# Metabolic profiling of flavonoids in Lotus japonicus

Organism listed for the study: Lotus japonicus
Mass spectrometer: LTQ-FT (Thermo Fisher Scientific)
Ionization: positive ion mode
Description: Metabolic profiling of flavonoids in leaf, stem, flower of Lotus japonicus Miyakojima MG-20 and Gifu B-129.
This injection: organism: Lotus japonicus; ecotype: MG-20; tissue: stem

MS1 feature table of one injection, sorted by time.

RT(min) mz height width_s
30.20 562.8429 1.6e4 14
30.21 250.2076 3.9e4 2
30.22 266.2324 3.7e4 13
30.22 404.1549 2.0e4 13
30.22 235.1804 1.4e4 9
30.23 249.2058 3.4e4 8
30.26 843.2184 2.4e4 10
30.26 271.1878 2.3e4 11
30.29 578.2076 3.0e4 9
30.29 1101.6550 2.1e4 6
30.31 838.3830 1.3e4 9
30.34 376.0379 5.6e4 6
30.34 558.2008 1.8e4 10
30.34 562.1529 1.5e4 10
30.36 249.2059 3.9e4 11
30.36 550.8481 2.1e4 48
30.37 557.1975 5.9e4 12
30.37 1102.6586 1.7e4 5
30.38 816.9637 2.3e4 3
30.39 271.1877 2.1e4 4
30.41 1139.6143 2.5e4 3
30.42 304.6402 1.4e4 13
30.45 370.1706 3.5e4 10
30.46 810.3980 5.9e4 3
30.47 525.1576 3.5e4 11
30.47 266.2324 3.4e4 8
30.47 485.1651 2.4e4 20
30.47 563.3382 1.5e4 3
30.48 843.2182 6.6e4 8
30.48 520.2022 5.7e4 18
30.48 376.0378 5.5e4 5
30.50 378.0349 5.6e4 25
30.51 260.1042 1.5e4 3
30.52 250.2080 4.1e4 3
30.53 700.2808 3.4e4 8
30.53 793.2161 1.3e4 8
30.54 788.2602 5.1e4 9
30.54 266.2324 3.4e4 5
30.56 374.5636 1.4e4 25
30.58 863.2428 2.2e4 10
30.60 551.3513 5.0e4 51
30.60 1140.6013 2.5e4 5
30.61 862.2390 5.1e4 8
30.61 249.2058 3.5e4 5
30.63 371.2034 1.6e4 3
30.65 526.1634 1.4e4 3
30.65 266.2324 3.4e4 6
30.65 271.1877 1.6e4 4
30.67 376.0379 6.0e4 8
30.67 304.6405 1.4e4 11
30.72 271.1877 2.0e4 8
30.73 371.2063 1.4e4 7
30.75 266.2324 3.3e4 4
30.75 249.2058 3.3e4 3
30.75 406.2433 2.1e4 11
30.79 611.2869 1.9e4 4
30.81 249.2058 3.4e4 4
30.81 727.1897 2.4e4 7
30.81 363.6042 2.1e4 7
30.82 380.0317 5.2e4 3
30.82 570.3248 2.2e4 3
30.83 371.1737 1.9e4 4
30.83 335.1335 1.6e4 4
30.84 588.1922 2.2e4 11
30.84 610.1739 2.1e4 10
30.84 304.6404 1.3e4 11
30.86 1119.6843 1.6e4 7
30.87 1140.6536 3.8e4 172
30.87 249.2058 3.3e4 4
30.87 335.1334 2.9e4 6
30.87 817.9883 2.2e4 16
30.87 559.3618 2.0e4 176
30.89 371.1741 4.4e4 9
30.89 266.2324 3.3e4 4
30.89 758.1925 2.1e4 8
30.89 724.7562 1.4e4 5
30.90 353.1440 3.9e4 6
30.90 769.1908 2.8e4 9
30.90 705.2810 1.7e4 7
30.92 727.2626 8.9e4 8
30.92 378.0350 6.0e4 24
30.92 743.2276 5.1e4 9
30.92 722.3074 2.6e4 7
30.92 1101.6550 2.4e4 6
30.92 548.1861 1.4e4 8
30.93 377.0424 4.8e4 3
30.93 814.9873 6.2e4 25
30.93 816.9846 5.5e4 38
30.93 767.1942 4.7e4 8
30.93 818.9816 3.9e4 18
30.93 812.9903 2.9e4 14
30.93 759.2006 2.8e4 10
30.93 857.2346 2.6e4 9
30.93 724.2541 2.6e4 7
30.93 749.2449 2.1e4 9
30.93 550.8482 2.1e4 49
30.93 763.3354 1.6e4 8
30.93 757.2179 1.4e4 9
30.94 810.3926 7.0e4 3
30.95 271.1878 1.5e4 8
